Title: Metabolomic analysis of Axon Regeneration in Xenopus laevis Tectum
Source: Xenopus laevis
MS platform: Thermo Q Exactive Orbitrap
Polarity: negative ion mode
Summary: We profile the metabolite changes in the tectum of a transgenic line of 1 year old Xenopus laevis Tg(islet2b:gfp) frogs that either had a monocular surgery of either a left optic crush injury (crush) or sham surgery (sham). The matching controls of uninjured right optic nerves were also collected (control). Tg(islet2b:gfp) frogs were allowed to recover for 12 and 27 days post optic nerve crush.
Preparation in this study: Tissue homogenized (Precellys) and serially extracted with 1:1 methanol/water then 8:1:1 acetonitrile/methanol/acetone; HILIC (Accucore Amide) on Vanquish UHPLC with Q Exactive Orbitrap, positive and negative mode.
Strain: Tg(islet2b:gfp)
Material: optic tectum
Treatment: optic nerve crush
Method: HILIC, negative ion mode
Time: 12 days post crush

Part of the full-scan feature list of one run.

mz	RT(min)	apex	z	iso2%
203.8440	1.77	3.8e3	-	-
194.9881	1.79	1.2e4	-	-
148.9516	1.79	1.1e4	-	-
84.9894	1.79	6.1e3	-	-
224.9825	1.79	5.8e3	-	-
179.9800	1.79	2.3e3	-	-
68.9944	1.81	3.3e4	-	-
352.0729	1.81	1.5e4	-	-
244.8068	1.83	1.7e4	-	-
159.8681	1.83	1.2e4	-	-
78.9176	1.83	1.1e4	-	-
312.7316	1.83	6.3e3	-	-
310.7335	1.83	5.5e3	-	-
248.8028	1.83	5.2e3	-	-
314.7290	1.83	4.9e3	-	-
201.8209	1.83	3.7e3	-	-
229.7909	1.83	3.3e3	-	-
158.8700	1.83	2.9e3	-	-
252.0142	1.86	4.5e4	-	-
124.9233	1.86	2.8e4	-	-
331.6553	1.86	2.8e4	-	-
375.6049	1.86	2.7e4	-	-
126.9213	1.86	2.6e4	-	-
373.6070	1.86	2.2e4	-	-
329.6574	1.86	2.1e4	-	-
80.9155	1.86	1.9e4	-	-
289.7030	1.86	1.8e4	-	-
377.6030	1.86	1.8e4	-	-
333.6531	1.86	1.3e4	-	-
148.9517	1.86	1.2e4	-	-
327.6594	1.86	6.7e3	-	-
255.0156	1.86	4.8e3	-	-
215.9709	1.86	4.2e3	-	-
157.8716	1.89	5.1e4	-	-
191.8546	1.89	4.1e4	-	-
92.0058	1.89	3.4e4	-	-
138.8592	1.89	2.6e4	-	-
185.8651	1.89	2.5e4	-	-
196.8108	1.89	2.5e4	-	-
220.8140	1.89	2.4e4	-	-
224.8033	1.89	1.5e4	-	-
93.0067	1.89	1.3e4	-	-
226.8237	1.89	1.2e4	-	-
305.9635	1.89	1.1e4	-	-
135.9700	1.89	1.1e4	-	-
269.7463	1.89	8.2e3	-	-
102.9557	1.89	4.9e3	-	-
309.9587	1.89	4.8e3	-	-
68.9944	1.91	3.9e4	-	-
222.8296	1.91	3.5e4	-	-
224.8267	1.91	3.4e4	-	-
144.9909	1.91	2.0e4	-	-
159.8686	1.91	1.7e4	-	-
267.7483	1.91	1.2e4	-	-
265.7502	1.91	6.4e3	-	-
167.8359	1.91	6.3e3	-	-
98.9056	1.91	3.1e3	-	-
144.8927	1.91	3.0e3	-	-
271.7437	1.91	2.2e3	-	-
257.8193	1.95	5.3e4	-	-
255.8222	1.95	5.2e4	-	-
164.0040	1.95	4.6e4	-	-
180.8128	1.95	4.2e4	-	-
190.9999	1.95	3.5e4	-	-
185.8651	1.95	2.8e4	-	-
180.9724	1.95	2.7e4	-	-
209.8334	1.95	2.7e4	-	-
180.8990	1.95	2.7e4	-	-
158.8459	1.95	2.6e4	-	-
218.8169	1.95	2.6e4	-	-
128.9586	1.95	2.4e4	-	-
170.8701	1.95	2.4e4	-	-
182.8099	1.95	2.4e4	-	-
135.9700	1.95	2.3e4	-	-
137.0082	1.95	2.0e4	-	-
134.0462	1.95	2.0e4	-	-
259.8164	1.95	1.7e4	-	-
249.0994	1.95	1.6e4	-	-
82.9529	1.95	1.5e4	-	-
172.8672	1.95	1.5e4	-	-
159.8779	1.95	1.4e4	-	-
129.9748	1.95	1.4e4	-	-
146.9377	1.95	1.4e4	-	-
173.0843	1.95	1.3e4	-	-
298.9432	1.95	1.2e4	-	-
114.0163	1.95	1.1e4	-	-
80.9155	1.95	1.1e4	-	-
190.0035	1.95	1.0e4	-	-
182.8961	1.95	9.8e3	-	-
141.8672	1.95	9.0e3	-	-
146.9651	1.95	7.8e3	-	-
161.8750	1.95	7.2e3	-	-
119.9459	1.95	7.0e3	-	-
222.8112	1.95	6.6e3	-	-
136.9088	1.95	6.3e3	-	-
126.8800	1.95	6.1e3	-	-
203.8194	1.95	5.6e3	-	-
258.8296	1.95	5.3e3	-	-
260.8276	1.95	5.2e3	-	-
170.0231	1.95	4.9e3	-	-
177.8442	1.95	4.8e3	-	-
288.0879	1.95	4.6e3	-	-
270.7513	1.95	4.5e3	-	-
203.8440	1.95	4.3e3	-	-
113.0015	1.95	2.6e3	-	-
121.9430	1.95	2.5e3	-	-
309.0666	1.95	2.5e3	-	-
174.8642	1.95	2.4e3	-	-
211.8305	1.95	2.3e3	-	-
222.7646	1.96	4.7e4	-	-
82.9528	2.02	1.9e4	-	-
289.7030	2.03	3.5e4	-	-
126.9213	2.03	3.5e4	-	-
198.8079	2.03	3.1e4	-	-
155.8733	2.03	3.0e4	-	-
138.0046	2.03	2.5e4	-	-
237.7650	2.03	2.4e4	-	-
196.8109	2.03	2.3e4	-	-
105.9593	2.03	2.1e4	-	-
194.9881	2.03	1.9e4	-	-
291.7002	2.03	4.8e3	-	-
249.7892	2.03	4.3e3	-	-
438.2435	2.03	4.1e3	-	-
327.6596	2.03	4.1e3	-	-
252.1088	2.03	2.7e3	-	-
220.7666	2.05	5.1e4	-	-
92.0058	2.05	4.6e4	-	-
180.8117	2.05	4.6e4	-	-
107.9927	2.05	3.9e4	-	-
235.8054	2.05	2.1e4	-	-
226.7608	2.05	1.9e4	-	-
277.1308	2.05	1.8e4	-	-
206.0125	2.05	1.6e4	-	-
112.9823	2.05	1.3e4	-	-
248.0401	2.05	1.0e4	-	-
102.9556	2.05	9.2e3	-	-
248.7411	2.05	8.6e3	-	-
287.0781	2.05	8.4e3	-	-
264.7644	2.05	6.0e3	-	-
277.7582	2.05	5.5e3	-	-
262.7668	2.05	4.4e3	-	-
427.1078	2.05	4.4e3	-	-
281.7148	2.05	3.3e3	-	-
279.7562	2.05	3.2e3	-	-
253.7842	2.05	3.2e3	-	-
237.0904	2.05	3.1e3	-	-
254.7341	2.05	3.0e3	-	-
131.0352	2.05	2.6e3	-	-
87.7240	2.05	2.6e3	-	-
298.0965	2.05	2.5e3	-	-
279.0560	2.05	2.4e3	-	-
98.9479	2.05	2.3e3	-	-
164.0040	2.09	4.8e4	1	12
283.7100	2.09	4.4e4	-	-
190.9999	2.09	4.1e4	-	-
68.9944	2.09	4.1e4	-	-
126.9213	2.09	3.8e4	-	-
124.9233	2.09	3.7e4	-	-
328.1282	2.09	3.1e4	1	-
80.9156	2.09	2.9e4	-	-
186.1031	2.09	2.8e4	-	-
78.9176	2.09	2.7e4	-	-
386.0750	2.09	2.6e4	-	-
300.0968	2.09	2.2e4	1	-
144.9909	2.09	2.1e4	-	-
250.7390	2.09	2.0e4	-	-
381.1604	2.09	1.9e4	-	-
314.1126	2.09	1.8e4	-	-
331.6554	2.09	1.8e4	-	-
197.0424	2.09	1.6e4	-	-
263.1152	2.09	1.4e4	1	-
118.0036	2.09	1.2e4	-	-
247.7495	2.09	1.2e4	-	-
173.0844	2.09	1.1e4	-	-
252.7367	2.09	1.1e4	-	-
329.6574	2.09	1.0e4	-	-
418.0812	2.09	1.0e4	-	-
594.3227	2.09	9.7e3	1	-
190.0036	2.09	9.0e3	-	-
180.0521	2.09	8.3e3	-	-
383.1574	2.09	8.3e3	-	-
213.9731	2.09	5.9e3	-	-
231.0709	2.09	5.8e3	-	-
333.6531	2.09	5.6e3	-	-
215.9710	2.09	5.5e3	-	-
126.9040	2.09	5.4e3	-	-
318.0874	2.09	4.3e3	-	-
368.0841	2.09	4.3e3	-	-
425.1100	2.09	4.1e3	-	-
351.9109	2.09	4.1e3	-	-
789.4704	2.09	3.8e3	-	-
218.0085	2.09	3.1e3	-	-
459.1767	2.09	3.0e3	-	-
87.7219	2.09	2.8e3	-	-
134.0462	2.10	5.9e4	-	-
148.0065	2.10	4.2e4	-	-
191.8546	2.10	2.9e4	-	-
135.9700	2.10	2.9e4	-	-
182.8099	2.10	2.4e4	-	-
170.0232	2.10	1.6e4	-	-
199.8232	2.10	1.2e4	-	-
236.0807	2.10	1.1e4	-	-
301.7696	2.10	9.3e3	-	-
210.7833	2.10	8.7e3	-	-
222.0801	2.10	7.9e3	-	-
143.8642	2.10	7.3e3	-	-
268.7772	2.10	7.1e3	-	-
408.1794	2.10	7.0e3	-	-
202.7958	2.10	6.7e3	-	-
156.0558	2.10	6.6e3	-	-
192.9283	2.10	6.0e3	-	-
172.0203	2.10	5.8e3	-	-
321.1030	2.10	5.1e3	-	-
128.8771	2.10	5.0e3	-	-
229.8151	2.10	4.7e3	-	-
169.8489	2.10	4.3e3	-	-
226.8470	2.10	4.0e3	-	-
209.0613	2.10	3.3e3	-	-
138.9059	2.10	3.2e3	-	-
148.9034	2.10	3.2e3	-	-
278.1342	2.10	3.2e3	-	-
237.0878	2.10	2.9e3	-	-
157.8623	2.10	2.8e3	-	-
167.8508	2.10	2.6e3	-	-
834.5092	2.10	2.6e3	-	-
423.2228	2.10	2.6e3	-	-
146.9059	2.10	2.5e3	-	-
245.9474	2.10	2.3e3	-	-
789.4966	2.12	2.2e3	-	-
352.0729	2.14	1.7e4	-	-
148.9516	2.14	1.4e4	-	-
84.9894	2.14	7.3e3	-	-
186.0015	2.16	4.7e4	1	-
134.0463	2.16	4.7e4	1	-
137.0083	2.16	3.9e4	-	-
216.8768	2.16	3.3e4	-	-
146.9378	2.16	3.0e4	-	-
248.9607	2.16	2.7e4	-	-
185.8652	2.16	2.0e4	-	-
241.8990	2.16	1.7e4	-	-
201.8212	2.16	1.6e4	-	-
197.8894	2.16	1.4e4	-	-
123.9011	2.16	1.4e4	-	-
316.9482	2.16	1.4e4	-	-
182.8962	2.16	1.4e4	-	-
207.9183	2.16	1.4e4	-	-
231.9316	2.16	1.2e4	-	-
267.7484	2.16	1.1e4	-	-
258.9162	2.16	1.1e4	-	-
159.8779	2.16	1.1e4	-	-
141.8672	2.16	9.1e3	-	-
258.8297	2.16	8.8e3	-	-
196.9465	2.16	8.2e3	-	-
260.8277	2.16	8.1e3	-	-
179.9022	2.16	7.5e3	-	-
269.7464	2.16	6.8e3	-	-
126.8800	2.16	6.5e3	-	-
212.8844	2.16	6.3e3	-	-
238.8582	2.16	6.1e3	-	-
332.9225	2.16	6.1e3	-	-
248.8871	2.16	6.0e3	-	-
203.8195	2.16	5.5e3	-	-
125.8993	2.16	5.3e3	-	-
119.9460	2.16	4.9e3	-	-
170.9436	2.16	4.6e3	-	-
231.9456	2.16	4.5e3	-	-
199.8865	2.16	4.3e3	-	-
197.9628	2.16	4.1e3	-	-
452.9235	2.16	3.9e3	-	-
145.9408	2.16	3.5e3	-	-
240.8553	2.16	3.4e3	-	-
194.9239	2.16	3.4e3	-	-
225.8971	2.16	3.2e3	-	-
108.9346	2.16	3.1e3	-	-
181.8993	2.16	3.0e3	-	-
273.8274	2.16	2.8e3	-	-
213.8829	2.16	2.6e3	-	-
87.7202	2.16	2.5e3	-	-
233.9435	2.16	2.4e3	-	-
421.2272	2.17	4.9e4	1	-
180.8991	2.17	4.9e4	-	-
155.8733	2.17	4.4e4	-	-
128.9586	2.17	4.4e4	-	-
82.9529	2.17	4.2e4	-	-
93.0067	2.17	4.0e4	-	-
170.8702	2.17	3.6e4	-	-
126.9213	2.17	3.2e4	-	-
124.9233	2.17	3.2e4	-	-
136.8610	2.17	2.6e4	-	-
129.9748	2.17	2.3e4	-	-
172.8672	2.17	2.1e4	-	-
189.9311	2.17	2.1e4	-	-
78.9176	2.17	2.0e4	-	-
157.8717	2.17	1.6e4	-	-
235.9261	2.17	1.2e4	-	-
118.0135	2.17	1.2e4	-	-
136.9089	2.17	1.2e4	-	-
336.8592	2.17	1.1e4	-	-
264.9347	2.17	9.9e3	-	-
146.9651	2.17	9.4e3	-	-
325.1846	2.17	9.3e3	-	-
142.8957	2.17	8.0e3	-	-
188.9327	2.17	8.0e3	-	-
311.1691	2.17	7.8e3	-	-
223.7985	2.17	7.2e3	-	-
384.9359	2.17	7.1e3	-	-
161.8750	2.17	6.5e3	-	-
265.1481	2.17	5.8e3	-	-
265.8776	2.17	5.6e3	-	-
183.8478	2.17	5.1e3	-	-
326.8304	2.17	5.0e3	-	-
118.9297	2.17	3.9e3	-	-
267.9533	2.17	3.6e3	-	-
178.9037	2.17	3.4e3	-	-
174.8643	2.17	3.3e3	-	-
169.8733	2.17	3.2e3	-	-
194.1030	2.17	3.1e3	-	-
249.9423	2.17	2.8e3	-	-
87.7220	2.19	2.4e3	-	-
254.0123	2.21	5.9e4	-	-
252.0143	2.21	5.3e4	-	-
208.7862	2.21	4.1e4	-	-
135.9700	2.21	2.6e4	-	-
158.8459	2.21	2.1e4	-	-
222.8296	2.21	1.7e4	-	-
224.8267	2.21	1.6e4	-	-
173.0843	2.21	1.5e4	-	-
172.0911	2.21	1.0e4	-	-
172.0832	2.21	7.6e3	-	-
156.0557	2.21	6.7e3	-	-
299.7718	2.21	3.9e3	-	-
251.7869	2.21	3.8e3	-	-
268.7532	2.21	3.7e3	-	-
197.8017	2.21	3.3e3	-	-
131.0351	2.21	3.2e3	-	-
275.8243	2.21	2.7e3	-	-
264.7645	2.21	2.6e3	-	-
279.0561	2.21	2.3e3	-	-
285.7079	2.23	3.9e4	-	-
287.7055	2.23	2.9e4	-	-
196.8108	2.23	1.7e4	-	-
283.7100	2.24	1.4e4	-	-
84.9499	2.24	1.4e4	-	-
80.9156	2.24	1.4e4	-	-
289.7030	2.24	1.1e4	-	-
244.7557	2.24	4.0e3	-	-
329.6574	2.24	2.7e3	-	-
138.0046	2.26	1.7e4	-	-
332.1232	2.26	3.2e3	-	-
294.0615	2.26	2.4e3	-	-
255.8222	2.28	2.5e4	-	-
187.1064	2.28	3.5e3	-	-
518.0746	2.28	3.2e3	-	-
134.0462	2.30	3.4e4	-	-
247.7495	2.30	6.7e3	-	-
160.8385	2.30	2.4e3	-	-
214.1346	2.31	3.7e4	1	-
207.8364	2.31	3.1e4	-	-
205.8393	2.31	2.9e4	-	-
200.1189	2.31	2.8e4	-	-
257.8193	2.31	2.7e4	-	-
344.9793	2.31	2.0e4	1	-
391.1893	2.31	1.9e4	-	-
218.8169	2.31	1.7e4	-	-
173.0844	2.31	1.7e4	-	-
203.7987	2.31	1.4e4	-	-
237.7649	2.31	1.4e4	-	-
78.9176	2.31	1.4e4	-	-
209.8334	2.31	9.7e3	-	-
345.1836	2.31	9.6e3	-	-
156.0559	2.31	6.9e3	-	-
222.0801	2.31	6.4e3	-	-
110.9989	2.31	5.3e3	-	-
121.0033	2.31	5.1e3	-	-
130.9915	2.31	2.9e3	-	-
160.9945	2.31	2.3e3	-	-
82.9707	2.33	4.7e4	-	-
190.9279	2.33	3.8e4	-	-
381.1604	2.33	2.1e4	-	-
220.8140	2.33	1.9e4	-	-
182.8099	2.33	1.2e4	-	-
153.9913	2.33	8.1e3	-	-
260.1407	2.33	7.6e3	-	-
232.1090	2.33	7.5e3	-	-
102.9557	2.33	7.1e3	-	-
222.8111	2.33	7.1e3	-	-
236.0959	2.33	6.3e3	-	-
246.1248	2.33	6.0e3	-	-
387.0783	2.33	5.5e3	-	-
316.9481	2.33	5.4e3	-	-
315.1160	2.33	4.0e3	-	-
162.8387	2.35	2.3e4	-	-
352.0729	2.35	1.9e4	-	-
84.9894	2.38	8.1e3	-	-
135.0302	2.40	3.9e4	-	-
68.9944	2.40	2.6e4	-	-
148.9517	2.40	1.2e4	-	-
224.9825	2.40	7.0e3	-	-
353.0763	2.40	2.4e3	-	-
148.0065	2.45	5.5e4	-	-
